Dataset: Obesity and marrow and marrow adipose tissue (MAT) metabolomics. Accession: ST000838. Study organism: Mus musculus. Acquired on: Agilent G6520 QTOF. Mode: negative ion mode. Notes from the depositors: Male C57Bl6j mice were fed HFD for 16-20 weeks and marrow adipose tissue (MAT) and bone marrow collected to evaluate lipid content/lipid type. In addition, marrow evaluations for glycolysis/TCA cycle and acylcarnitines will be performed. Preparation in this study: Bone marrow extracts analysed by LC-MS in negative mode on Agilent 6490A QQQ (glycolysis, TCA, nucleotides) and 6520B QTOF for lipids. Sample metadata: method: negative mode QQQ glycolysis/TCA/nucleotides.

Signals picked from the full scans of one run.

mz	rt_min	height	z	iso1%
290.910	21.97	1.7e3	-	-
338.900	21.98	1.8e3	-	-
343.999	22.00	2.2e3	-	-
407.285	22.15	5.6e3	-	-
532.322	22.45	1.7e3	-	-
515.289	22.53	2.2e3	-	-
313.912	23.00	2.0e3	-	-
505.994	23.26	2.5e3	1	16
313.912	23.66	1.8e3	-	-
257.928	23.91	2.6e3	-	-
521.990	23.99	3.6e3	1	11
249.038	24.39	2.8e3	-	-
311.911	24.47	2.8e3	-	-
338.901	24.57	2.5e3	-	-
330.923	24.62	4.5e3	-	-
313.912	24.69	2.1e3	-	-
370.873	24.70	2.7e3	-	-
332.920	24.70	2.2e3	-	-
249.034	24.72	3.0e3	-	-
259.924	24.74	2.3e3	-	-
488.287	24.74	1.9e3	-	-
336.902	24.75	1.1e4	-	-
504.306	24.75	1.7e3	-	-
335.906	24.85	3.0e3	-	-
249.037	24.94	2.5e3	-	-
276.935	24.94	1.9e3	-	-
249.034	25.05	2.3e3	-	-
258.924	25.15	1.0e4	-	-
257.928	25.42	2.8e3	-	-
397.869	25.48	1.8e3	-	-
440.877	25.52	1.8e3	-	-
337.902	25.86	3.5e3	-	-
396.869	25.90	5.2e3	-	-
260.922	26.01	1.7e3	-	-
474.847	26.08	2.0e3	-	-
293.894	26.20	1.7e3	-	-
136.938	26.36	2.2e3	-	-
259.924	26.48	2.1e3	-	-
173.960	26.49	4.0e3	-	-
314.909	26.49	3.3e3	-	-
249.036	26.53	2.8e3	-	-
313.912	26.54	2.3e3	-	-
249.032	26.68	3.3e3	-	-
155.949	26.69	1.9e3	-	-
172.960	26.74	3.4e4	-	-
154.949	26.74	1.4e4	-	-
444.248	26.78	2.4e3	-	-
416.274	26.81	1.8e3	-	-
275.223	26.84	2.9e3	-	-
472.256	26.88	2.8e3	-	-
419.220	26.88	1.7e3	-	-
309.105	26.88	1.7e3	-	-
461.274	26.89	1.4e4	-	-
470.262	26.89	4.1e3	-	-
530.323	26.89	3.1e3	-	-
529.296	26.89	2.9e3	-	-
162.841	26.89	2.0e3	-	-
491.274	26.89	1.9e3	-	-
501.271	26.91	3.3e3	-	-
502.269	26.94	1.9e3	-	-
280.987	26.96	2.8e3	-	-
671.341	26.96	2.0e3	-	-
505.287	26.97	2.3e3	-	-
531.306	26.97	1.9e3	-	-
463.273	26.99	6.6e3	-	-
504.304	26.99	3.1e3	-	-
473.275	26.99	3.0e3	-	-
462.275	27.01	4.2e3	-	-
635.362	27.01	2.3e3	-	-
418.236	27.01	2.0e3	-	-
486.261	27.01	2.0e3	-	-
330.982	27.02	6.0e3	-	-
446.245	27.02	2.2e3	-	-
663.350	27.02	2.0e3	-	-
503.281	27.04	5.6e3	-	-
394.981	27.04	3.0e3	-	-
487.288	27.06	1.5e4	1	33
444.246	27.06	3.6e3	-	-
515.289	27.06	3.3e3	-	-
513.301	27.06	3.2e3	-	-
538.966	27.06	2.9e3	-	-
499.284	27.06	2.0e3	-	-
331.104	27.06	1.8e3	-	-
380.981	27.07	9.3e3	1	9
517.289	27.07	2.7e3	-	-
444.978	27.09	4.4e3	-	-
697.356	27.09	1.7e3	-	-
248.976	27.11	7.1e4	-	-
588.962	27.11	2.4e3	-	-
433.300	27.12	7.9e3	1	32
407.285	27.12	7.6e3	-	-
430.979	27.14	4.8e3	-	-
494.976	27.16	1.9e3	-	-
486.258	27.16	1.9e3	-	-
249.978	27.17	2.3e3	-	-
390.257	27.17	2.0e3	-	-
449.296	27.21	2.5e3	-	-
464.274	27.22	2.0e3	-	-
408.287	27.24	2.4e3	-	-
227.205	27.26	2.5e3	-	-
421.232	27.27	8.0e3	1	26
265.152	27.27	3.7e3	-	-
241.221	27.31	2.0e3	-	-
253.222	27.31	1.7e3	-	-
390.258	27.32	2.0e3	-	-
435.290	27.32	1.8e3	-	-
297.157	27.34	3.1e3	1	24
293.182	27.37	2.6e3	-	-
502.271	27.39	1.7e3	-	-
311.173	27.41	8.2e3	1	23
230.989	27.41	2.1e3	-	-
281.252	27.41	1.8e3	-	-
325.188	27.44	5.1e3	1	24
289.913	27.44	2.3e3	-	-
255.826	27.44	2.3e3	-	-
257.822	27.44	2.3e3	-	-
585.349	27.47	4.6e3	1	44
339.203	27.47	1.9e3	1	24
621.327	27.49	5.5e3	1	45
284.271	27.49	1.8e3	-	-
250.984	27.54	2.1e3	-	-
504.299	27.60	2.3e3	-	-
211.934	27.60	1.9e3	-	-
198.957	27.62	1.8e3	-	-
388.137	27.65	2.3e3	-	-
331.107	27.67	2.1e3	-	-
517.285	27.70	1.9e3	-	-
326.026	27.72	1.7e3	-	-
345.093	27.77	5.1e3	-	-
119.020	27.79	1.7e3	-	-
290.910	27.95	2.0e3	-	-
346.882	27.99	1.7e3	-	-
261.060	28.07	1.9e3	-	-
347.092	28.12	2.2e3	-	-
389.124	28.17	1.9e3	-	-
504.293	28.22	1.7e3	-	-
490.287	28.27	1.7e3	-	-
331.105	28.35	1.9e3	-	-
504.299	28.37	1.9e3	-	-
335.907	28.40	1.8e3	-	-
253.018	28.47	1.8e3	-	-
316.067	28.62	2.1e3	-	-
462.273	28.82	2.0e3	-	-
250.983	28.90	1.9e3	-	-
331.106	28.93	2.0e3	-	-
403.000	29.00	1.7e3	-	-
257.928	29.31	1.9e3	-	-
248.047	29.53	1.9e3	-	-
347.091	29.89	1.8e3	-	-
501.270	29.94	1.8e3	-	-
261.060	29.99	1.9e3	-	-
249.035	30.13	7.4e3	-	-
248.045	30.36	1.8e3	-	-
330.979	31.19	2.0e3	-	-
330.979	31.77	1.7e3	-	-
311.911	32.51	1.8e3	-	-
330.978	33.04	1.7e3	-	-
314.908	33.06	1.9e3	-	-
197.812	33.41	1.9e3	-	-
345.093	33.92	2.8e3	-	-
